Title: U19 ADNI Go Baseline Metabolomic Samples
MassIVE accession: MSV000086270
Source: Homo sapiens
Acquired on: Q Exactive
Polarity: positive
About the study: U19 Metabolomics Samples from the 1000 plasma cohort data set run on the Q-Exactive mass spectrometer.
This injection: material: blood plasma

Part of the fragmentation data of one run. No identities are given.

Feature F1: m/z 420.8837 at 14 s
- peak 80.9483 / 582
- peak 82.9453 / 70
- peak 120.0031 / 34
- peak 173.0296 / 31
- peak 191.0399 / 999
- peak 191.0762 / 157
- peak 306.7645 / 50

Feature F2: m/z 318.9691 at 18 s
- peak 80.9483 / 895
- peak 82.9453 / 230
- peak 135.0026 / 360
- peak 138.9062 / 169
- peak 140.9033 / 90
- peak 142.1150 / 71
- peak 161.1417 / 73
- peak 169.8790 / 71
- peak 169.9269 / 65
- peak 173.0486 / 63
- peak 174.0134 / 62
- peak 191.0399 / 156
- peak 203.0522 / 999
- peak 213.9955 / 65
- peak 237.2400 / 70
- peak 278.9518 / 67
- peak 296.8847 / 75
- peak 312.8166 / 65

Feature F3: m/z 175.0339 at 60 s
- peak 55.9352 / 137
- peak 88.9689 / 196
- peak 92.9007 / 78
- peak 97.0077 / 258
- peak 106.9921 / 707
- peak 114.9719 / 95
- peak 125.0024 / 999
- peak 125.9611 / 120
- peak 126.9552 / 69
- peak 128.9506 / 810
- peak 134.0024 / 70
- peak 135.9452 / 349
- peak 146.9611 / 388
- peak 151.9374 / 146
- peak 153.9561 / 134
- peak 158.0025 / 437
- peak 158.9613 / 121
- peak 175.0337 / 411

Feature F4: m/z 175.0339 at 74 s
- peak 55.9351 / 200
- peak 88.9688 / 193
- peak 97.0079 / 223
- peak 106.9921 / 708
- peak 107.9506 / 125
- peak 114.9715 / 70
- peak 125.0024 / 999
- peak 125.9609 / 126
- peak 126.9552 / 82
- peak 128.9507 / 648
- peak 133.9266 / 105
- peak 135.9451 / 291
- peak 146.9610 / 427
- peak 148.0182 / 66
- peak 151.9371 / 97
- peak 153.9556 / 121
- peak 158.0024 / 358
- peak 175.0339 / 448

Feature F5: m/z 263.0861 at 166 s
- peak 59.0498 / 112
- peak 80.9482 / 244
- peak 90.9771 / 48
- peak 101.9592 / 52
- peak 128.9533 / 293
- peak 131.0703 / 64
- peak 149.0547 / 442
- peak 177.0125 / 39
- peak 178.1721 / 40
- peak 199.9574 / 46
- peak 200.0217 / 45
- peak 221.1109 / 49
- peak 263.0859 / 999

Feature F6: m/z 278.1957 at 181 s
- peak 64.9582 / 62
- peak 80.9483 / 298
- peak 90.9769 / 82
- peak 100.0763 / 65
- peak 149.0232 / 184
- peak 166.1264 / 66
- peak 170.9264 / 63
- peak 204.0435 / 76
- peak 219.0565 / 999
- peak 251.0738 / 79

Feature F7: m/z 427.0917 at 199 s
- peak 80.9482 / 77
- peak 90.9771 / 100
- peak 96.9220 / 86
- peak 103.0392 / 77
- peak 163.0944 / 60
- peak 172.9021 / 54
- peak 178.9322 / 65
- peak 291.1172 / 999
- peak 292.1201 / 185
- peak 340.0258 / 59
- peak 344.7108 / 75
- peak 356.3376 / 58
- peak 372.1790 / 63
- peak 400.1467 / 67

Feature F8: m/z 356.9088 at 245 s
- peak 52.0027 / 35
- peak 79.9487 / 32
- peak 80.9483 / 68
- peak 82.9455 / 52
- peak 90.9770 / 999
- peak 105.8498 / 42
- peak 111.0117 / 41
- peak 128.8639 / 38
- peak 137.0486 / 37
- peak 151.1619 / 39
- peak 216.0365 / 39
- peak 220.9340 / 543
- peak 288.9209 / 219
- peak 309.9005 / 47

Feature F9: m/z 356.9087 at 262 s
- peak 80.9485 / 134
- peak 90.9770 / 999
- peak 99.9615 / 40
- peak 163.8009 / 47
- peak 164.9206 / 56
- peak 201.9757 / 42
- peak 220.9340 / 514
- peak 221.1378 / 41
- peak 288.9215 / 219
- peak 301.0749 / 40

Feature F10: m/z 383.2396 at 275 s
- peak 55.9476 / 34
- peak 59.0498 / 32
- peak 80.9485 / 133
- peak 84.0161 / 36
- peak 90.9770 / 272
- peak 94.8927 / 32
- peak 106.0081 / 37
- peak 114.9691 / 34
- peak 208.1044 / 37
- peak 266.2736 / 45
- peak 383.2392 / 999

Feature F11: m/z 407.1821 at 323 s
- peak 50.0058 / 18
- peak 80.9483 / 48
- peak 82.9453 / 40
- peak 90.9770 / 255
- peak 109.1010 / 18
- peak 135.0027 / 26
- peak 145.8982 / 18
- peak 158.9635 / 33
- peak 199.1422 / 20
- peak 204.9566 / 24
- peak 220.9344 / 42
- peak 276.8186 / 19
- peak 323.3965 / 24
- peak 362.9545 / 23
- peak 398.8509 / 23
- peak 407.1819 / 999

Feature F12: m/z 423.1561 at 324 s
- peak 64.9782 / 31
- peak 66.0730 / 31
- peak 80.9483 / 213
- peak 82.9453 / 196
- peak 90.1245 / 34
- peak 90.9770 / 999
- peak 104.0217 / 38
- peak 143.9922 / 35
- peak 158.9638 / 85
- peak 218.9193 / 99
- peak 220.9342 / 343
- peak 252.8176 / 40
- peak 258.8941 / 52
- peak 288.9205 / 183
- peak 289.1745 / 81
- peak 308.8700 / 55
- peak 325.3339 / 43
- peak 419.4821 / 41

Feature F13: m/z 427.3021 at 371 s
- peak 53.9399 / 28
- peak 64.9780 / 52
- peak 74.9605 / 33
- peak 80.9482 / 82
- peak 90.9771 / 172
- peak 96.9221 / 42
- peak 125.0658 / 35
- peak 125.1554 / 34
- peak 280.9759 / 39
- peak 298.7356 / 39
- peak 328.8006 / 35
- peak 420.8851 / 45
- peak 427.3021 / 999

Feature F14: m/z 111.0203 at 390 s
- peak 69.0453 / 39
- peak 70.0657 / 66
- peak 72.9377 / 45
- peak 77.9993 / 35
- peak 83.0607 / 50
- peak 87.0044 / 999
- peak 88.0046 / 659
- peak 89.0024 / 265
- peak 96.0096 / 129
- peak 97.0098 / 398
- peak 98.0074 / 113

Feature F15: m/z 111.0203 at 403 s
- peak 55.0550 / 40
- peak 70.0293 / 43
- peak 70.0657 / 83
- peak 72.9376 / 68
- peak 77.9992 / 75
- peak 87.0044 / 999
- peak 88.0046 / 779
- peak 89.0023 / 467
- peak 95.0417 / 35
- peak 96.0095 / 164
- peak 97.0097 / 473
- peak 98.0076 / 204
- peak 106.0150 / 38

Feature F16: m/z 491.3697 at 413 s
- peak 79.9683 / 73
- peak 80.9484 / 74
- peak 82.9453 / 132
- peak 86.1156 / 55
- peak 89.0600 / 75
- peak 90.9769 / 493
- peak 105.9747 / 60
- peak 133.0852 / 78
- peak 135.0306 / 62
- peak 211.0702 / 85
- peak 268.1406 / 121
- peak 269.1480 / 87
- peak 444.2923 / 72
- peak 491.3691 / 999

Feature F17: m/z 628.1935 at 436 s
- peak 73.0473 / 466
- peak 91.0577 / 993
- peak 149.0448 / 128
- peak 167.0554 / 152
- peak 223.0632 / 562
- peak 225.0427 / 252
- peak 227.0222 / 78
- peak 268.9781 / 157
- peak 281.0508 / 132
- peak 285.0091 / 547
- peak 286.0100 / 71
- peak 299.0605 / 470
- peak 355.0694 / 999
- peak 355.0898 / 81
- peak 356.0694 / 298
- peak 357.0671 / 158
- peak 359.0281 / 201
- peak 371.0997 / 363

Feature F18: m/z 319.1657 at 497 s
- peak 90.9770 / 36
- peak 107.0605 / 7
- peak 184.8886 / 128
- peak 213.1131 / 20
- peak 238.1079 / 6
- peak 252.8755 / 16
- peak 278.1390 / 11
- peak 319.1659 / 999

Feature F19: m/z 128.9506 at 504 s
- peak 77.9992 / 97
- peak 86.0067 / 64
- peak 87.0044 / 999
- peak 96.0096 / 97
- peak 111.9684 / 51
- peak 113.9637 / 763

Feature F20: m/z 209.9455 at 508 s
- peak 64.0165 / 283
- peak 84.9601 / 999
- peak 85.9635 / 151
- peak 86.9562 / 169
- peak 86.9644 / 149
- peak 88.9530 / 209
- peak 102.9707 / 134
- peak 125.9864 / 211
- peak 143.9967 / 166
- peak 144.9826 / 177
- peak 145.0001 / 189
- peak 146.0296 / 890
- peak 147.0305 / 115
- peak 147.9449 / 105
- peak 151.0388 / 143
- peak 164.0405 / 136
- peak 167.1540 / 137
- peak 192.1021 / 115

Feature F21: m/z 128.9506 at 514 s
- peak 77.9992 / 91
- peak 86.0068 / 65
- peak 87.0044 / 999
- peak 96.0096 / 102
- peak 111.9684 / 58
- peak 113.9637 / 759
